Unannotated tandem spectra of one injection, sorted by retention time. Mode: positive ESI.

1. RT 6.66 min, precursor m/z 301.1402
++++ >50%: 301.143
++ 5-20%: 255.305 283.154
+ <5%: 119.016 161.141 168.027 170.983 177.157 184.176 185.000 186.225 198.020 203.075 217.241 238.102 241.089 245.123 284.089

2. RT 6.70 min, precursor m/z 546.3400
++++ >50%: 184.073
+++ 20-50%: 104.107 185.077
++ 5-20%: 105.110 186.077 527.332 528.335 546.348
+ <5%: 125.000

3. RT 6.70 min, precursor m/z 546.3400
++++ >50%: 527.343
+++ 20-50%: 184.060 528.290
++ 5-20%: 185.030 529.313

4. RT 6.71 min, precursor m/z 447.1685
++++ >50%: 391.127
+++ 20-50%: 258.999 279.091 335.057 336.150 392.136
++ 5-20%: 177.064 215.139 223.032 241.112 259.948 272.219 280.158 411.430 429.383 430.394
+ <5%: 216.142 224.117

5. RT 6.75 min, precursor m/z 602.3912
++++ >50%: 542.303 544.323 585.445
++ 5-20%: 416.336 543.300 584.414 593.818 594.472
+ <5%: 215.141 415.308 417.317 464.463 583.333

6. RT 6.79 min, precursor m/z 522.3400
++++ >50%: 184.073
+++ 20-50%: 104.107 185.077 186.077 522.346
++ 5-20%: 105.110 504.335
+ <5%: 339.280 503.332

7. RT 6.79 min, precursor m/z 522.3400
++++ >50%: 503.376 504.361
+++ 20-50%: 184.095
++ 5-20%: 185.055
+ <5%: 186.139 502.588

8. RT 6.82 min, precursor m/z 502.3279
++++ >50%: 502.332
+++ 20-50%: 443.275 484.299
++ 5-20%: 361.289
+ <5%: 441.310 444.047 485.306

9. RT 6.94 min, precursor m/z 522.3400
++++ >50%: 184.073
+++ 20-50%: 104.107 185.077 186.077 461.203 522.346
++ 5-20%: 105.110 167.980 504.333
+ <5%: 457.408 458.404 468.390 479.210

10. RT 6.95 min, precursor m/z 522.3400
++++ >50%: 504.370
+++ 20-50%: 184.089 503.403
++ 5-20%: 185.047 186.074 461.222
+ <5%: 485.477 486.487 502.494 505.373

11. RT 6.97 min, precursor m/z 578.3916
++++ >50%: 559.480 560.503
+++ 20-50%: 541.501
++ 5-20%: 147.079 165.100 211.114 263.203 279.209 349.363 375.457 520.399 523.498 535.242 542.553 561.482
+ <5%: 183.170 339.292 421.472

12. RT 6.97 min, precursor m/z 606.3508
++++ >50%: 147.047
+++ 20-50%: 145.068 191.073
++ 5-20%: 103.021 189.094 221.084
+ <5%: 117.073 133.086 161.099 235.100

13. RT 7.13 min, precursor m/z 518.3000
++++ >50%: 146.982 459.248
+++ 20-50%: 313.274
++ 5-20%: 145.068 460.251
+ <5%: 147.047 189.094 314.277 335.255

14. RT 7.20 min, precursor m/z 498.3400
++++ >50%: 184.073
+++ 20-50%: 185.077 186.077
++ 5-20%: 104.107
+ <5%: 480.333 498.343

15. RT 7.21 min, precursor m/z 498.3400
++++ >50%: 184.044 479.349 480.326
+++ 20-50%: 185.032
++ 5-20%: 186.059

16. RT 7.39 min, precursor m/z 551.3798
++++ >50%: 146.982 346.333 492.307
++ 5-20%: 368.315 551.381
+ <5%: 491.302

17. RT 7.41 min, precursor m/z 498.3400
++++ >50%: 184.073
+++ 20-50%: 104.107 185.077
++ 5-20%: 105.110 186.078 479.332 480.335 498.346

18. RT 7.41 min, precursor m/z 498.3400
++++ >50%: 479.426
+++ 20-50%: 184.179 480.220
++ 5-20%: 185.099
+ <5%: 186.128

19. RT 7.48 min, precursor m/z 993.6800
++++ >50%: 104.107 184.073 496.340 497.343 498.345
++ 5-20%: 105.110 185.077 186.077 478.329 479.332 480.335
+ <5%: 258.110

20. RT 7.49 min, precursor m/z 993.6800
++++ >50%: 496.345 497.333 498.304
+++ 20-50%: 600.416 601.422
++ 5-20%: 478.312 479.342 480.322 510.340 511.343 599.425
+ <5%: 512.324 934.694

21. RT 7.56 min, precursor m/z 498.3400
++++ >50%: 184.073
+++ 20-50%: 104.107 185.077 186.077 498.345
++ 5-20%: 105.110 480.335
+ <5%: 479.333

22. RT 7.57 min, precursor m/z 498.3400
++++ >50%: 479.291
+++ 20-50%: 184.058 480.300
++ 5-20%: 104.071 185.053
+ <5%: 105.098 186.060

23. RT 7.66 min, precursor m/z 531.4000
++++ >50%: 184.073
+++ 20-50%: 104.107 185.077 531.404
++ 5-20%: 105.110 186.077 513.395
+ <5%: 512.391

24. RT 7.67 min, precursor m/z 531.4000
++++ >50%: 512.442 513.410
+++ 20-50%: 184.080
++ 5-20%: 185.087
+ <5%: 186.144

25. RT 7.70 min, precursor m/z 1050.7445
++++ >50%: 104.107 184.073 522.355 529.398
++ 5-20%: 504.345 511.388 523.357
+ <5%: 258.110 530.400

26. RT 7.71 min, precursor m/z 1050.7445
++++ >50%: 522.357 529.401
+++ 20-50%: 625.429 632.471
++ 5-20%: 504.369 511.367 536.342 543.377
+ <5%: 523.342 528.586 530.068

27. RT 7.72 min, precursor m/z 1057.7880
++++ >50%: 104.107 184.073 529.399
++ 5-20%: 511.388
+ <5%: 258.110 346.333 528.396 530.399

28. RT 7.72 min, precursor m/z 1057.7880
++++ >50%: 529.410
+++ 20-50%: 632.470
++ 5-20%: 511.388 543.414
+ <5%: 528.604 530.381

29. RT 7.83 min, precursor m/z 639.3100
++++ >50%: 583.248
+++ 20-50%: 527.186 582.245
++ 5-20%: 394.089 395.091 526.183 639.311
+ <5%: 337.023 338.026 339.028 393.086 471.122 525.180

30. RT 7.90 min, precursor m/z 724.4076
++++ >50%: 638.401
++ 5-20%: 589.992 637.338 706.618 707.635
+ <5%: 310.014 486.826 519.569 589.377 621.048 665.009 665.739 675.429 688.452 690.598

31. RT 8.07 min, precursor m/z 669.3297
++++ >50%: 369.183 557.208 613.270
+++ 20-50%: 181.026 313.120 614.274 669.333
++ 5-20%: 245.094 283.110 370.186 558.210
+ <5%: 189.031 227.047 314.124 339.173 353.188 383.199 501.145

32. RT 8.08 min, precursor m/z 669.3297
++++ >50%: 613.375
++ 5-20%: 369.422 557.288

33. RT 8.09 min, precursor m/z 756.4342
++++ >50%: 613.268 669.331
+++ 20-50%: 369.181 557.210
++ 5-20%: 133.087 160.059 170.849 213.982 229.998 316.224 352.170 353.130 364.197 627.079 668.651

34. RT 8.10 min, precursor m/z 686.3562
++++ >50%: 255.232 386.209 401.210 468.141 571.408
+++ 20-50%: 104.107 176.918 184.073 307.965 322.667 457.146 557.200 569.402 574.835 613.263
++ 5-20%: 369.731 447.325 506.856

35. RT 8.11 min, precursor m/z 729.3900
++++ >50%: 615.274 671.336
+++ 20-50%: 614.272
++ 5-20%: 110.989 126.126 126.908 170.153 303.340 331.997 369.182 370.185 371.192 403.773 429.725 433.720 491.486 558.208 670.327

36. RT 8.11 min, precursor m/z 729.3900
++++ >50%: 670.401 671.396
++ 5-20%: 669.420

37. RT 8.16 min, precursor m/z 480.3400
++++ >50%: 462.336
+++ 20-50%: 104.121 240.085 339.304
++ 5-20%: 181.059 184.032
+ <5%: 125.101 419.324 421.304 437.434 463.435

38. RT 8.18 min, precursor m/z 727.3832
++++ >50%: 613.268 669.330
+++ 20-50%: 369.183 557.203
++ 5-20%: 159.939 162.177 313.118 341.687 420.408 655.291 727.391
+ <5%: 96.106 128.958 202.990 352.921 512.243 713.366

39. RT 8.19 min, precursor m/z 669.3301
++++ >50%: 369.182 557.206 613.268
+++ 20-50%: 313.119 669.331
++ 5-20%: 181.026 245.093 283.109
+ <5%: 189.031 227.047 339.172 353.188 383.198 501.143

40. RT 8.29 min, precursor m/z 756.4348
++++ >50%: 133.086
+++ 20-50%: 177.112 184.074 565.272 613.265 669.333
++ 5-20%: 102.067 117.089 129.825 136.874 192.169 275.709 474.170 516.725 561.681 564.255 668.228 687.645

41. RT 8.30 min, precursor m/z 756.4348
++++ >50%: 669.305 747.316
++ 5-20%: 313.305 341.782 635.157 674.266 696.318 697.386 698.389 738.421 739.238 748.174
+ <5%: 265.260 319.785 612.676 636.373 658.432 703.373

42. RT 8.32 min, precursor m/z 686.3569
++++ >50%: 669.518
+++ 20-50%: 571.533 627.431 668.409
++ 5-20%: 255.211 429.238 431.236 504.440 569.516 583.234 601.458 604.392 610.522 626.359 628.441 630.509 665.235 678.538

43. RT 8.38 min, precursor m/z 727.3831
++++ >50%: 669.364
++ 5-20%: 573.517 642.425 645.245 667.295 668.740 691.317 709.347 710.456
+ <5%: 624.096 629.470 689.401 707.057 717.333 718.277

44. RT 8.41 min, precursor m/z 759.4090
++++ >50%: 401.208
++ 5-20%: 241.062 245.093 701.358
+ <5%: 184.072 189.031 301.158 345.144 371.198

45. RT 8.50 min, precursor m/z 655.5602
++++ >50%: 301.211 375.183
++ 5-20%: 104.992 301.141 373.162 377.198 573.414
+ <5%: 357.173 374.190 393.197 599.254 637.406

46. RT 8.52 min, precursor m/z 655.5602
++++ >50%: 375.148
+++ 20-50%: 301.152 573.418 637.383
++ 5-20%: 352.316 373.147 374.311 377.274 597.349 599.238 638.393
+ <5%: 228.215 367.375 376.363 567.312 584.064 595.347 614.418

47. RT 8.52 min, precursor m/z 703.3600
++++ >50%: 401.208 402.212
+++ 20-50%: 241.062 245.094 246.097 403.214
++ 5-20%: 189.031 190.034 242.066 247.099
+ <5%: 101.059 243.067 301.156 302.160 372.202

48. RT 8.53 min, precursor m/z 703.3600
++++ >50%: 401.364 402.227
+++ 20-50%: 403.173
++ 5-20%: 646.382
+ <5%: 189.038 241.090 245.091 246.112 371.203 372.251 647.358

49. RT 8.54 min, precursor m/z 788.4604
++++ >50%: 401.208
+++ 20-50%: 184.073
++ 5-20%: 241.062 245.094 701.360 788.459
+ <5%: 91.894 128.952 179.105 180.178 189.031 249.210 273.184 277.988 310.047 371.197 448.941 456.339

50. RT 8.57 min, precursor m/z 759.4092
++++ >50%: 401.208
++ 5-20%: 241.063 245.093 701.356
+ <5%: 184.074 189.031 283.264 301.156 315.135

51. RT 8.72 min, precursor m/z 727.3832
++++ >50%: 327.334 669.219
+++ 20-50%: 691.555 709.442
++ 5-20%: 328.253 446.202 546.320 547.515 607.643 624.261 645.406 653.418 666.602 667.396 689.197 708.520 710.553 718.706

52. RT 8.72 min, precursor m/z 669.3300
++++ >50%: 369.183 557.207 613.269
+++ 20-50%: 313.120 669.331
++ 5-20%: 181.026 245.094 283.109 614.274
+ <5%: 189.031 227.047 339.172 353.188 370.186 383.198 501.144 558.209

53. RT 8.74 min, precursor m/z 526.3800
++++ >50%: 184.073
+++ 20-50%: 185.077 186.077 526.378
++ 5-20%: 104.107 199.132 283.263
+ <5%: 302.222 508.367

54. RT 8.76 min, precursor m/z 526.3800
++++ >50%: 184.048 508.358
+++ 20-50%: 185.033 186.044 507.392 509.335
++ 5-20%: 327.250
+ <5%: 283.200 506.526

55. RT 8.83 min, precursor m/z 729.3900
++++ >50%: 327.227
+++ 20-50%: 328.230
++ 5-20%: 137.886 144.833 167.032 180.808 207.011 209.827 337.167 339.183 361.103 363.273 369.130 373.225 552.157 642.105 646.144

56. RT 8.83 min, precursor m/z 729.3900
++++ >50%: 327.186 328.254 339.219 617.405 669.323 670.392 671.393 711.510
+++ 20-50%: 447.347 614.398 644.443 693.394 710.578 712.628
++ 5-20%: 403.298 587.308 647.482 653.351

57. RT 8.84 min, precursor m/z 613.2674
++++ >50%: 313.120 557.206
+++ 20-50%: 369.182 613.268
++ 5-20%: 181.026 189.031 245.094 283.109 501.144
+ <5%: 175.015 227.047 239.046 257.057 297.125 327.136 383.198

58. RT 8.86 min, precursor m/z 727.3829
++++ >50%: 327.203 669.500
+++ 20-50%: 328.319 329.235 476.070 609.895 709.680
++ 5-20%: 387.454 425.314 446.470 523.376 569.630 613.387 626.460 649.260 655.468 666.608 691.283

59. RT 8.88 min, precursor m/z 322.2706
++++ >50%: 321.210
+++ 20-50%: 322.213
++ 5-20%: 322.271
+ <5%: 321.063 321.097 321.115 321.136 321.153 321.165 321.271 321.290 321.306 321.324 321.341

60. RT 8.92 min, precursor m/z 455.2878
++++ >50%: 173.033
+++ 20-50%: 132.007
++ 5-20%: 114.980 156.007 185.011 339.183
+ <5%: 132.991 170.995 337.167

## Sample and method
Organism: Homo sapiens
Acquired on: LTQ Velos ETD
Sample: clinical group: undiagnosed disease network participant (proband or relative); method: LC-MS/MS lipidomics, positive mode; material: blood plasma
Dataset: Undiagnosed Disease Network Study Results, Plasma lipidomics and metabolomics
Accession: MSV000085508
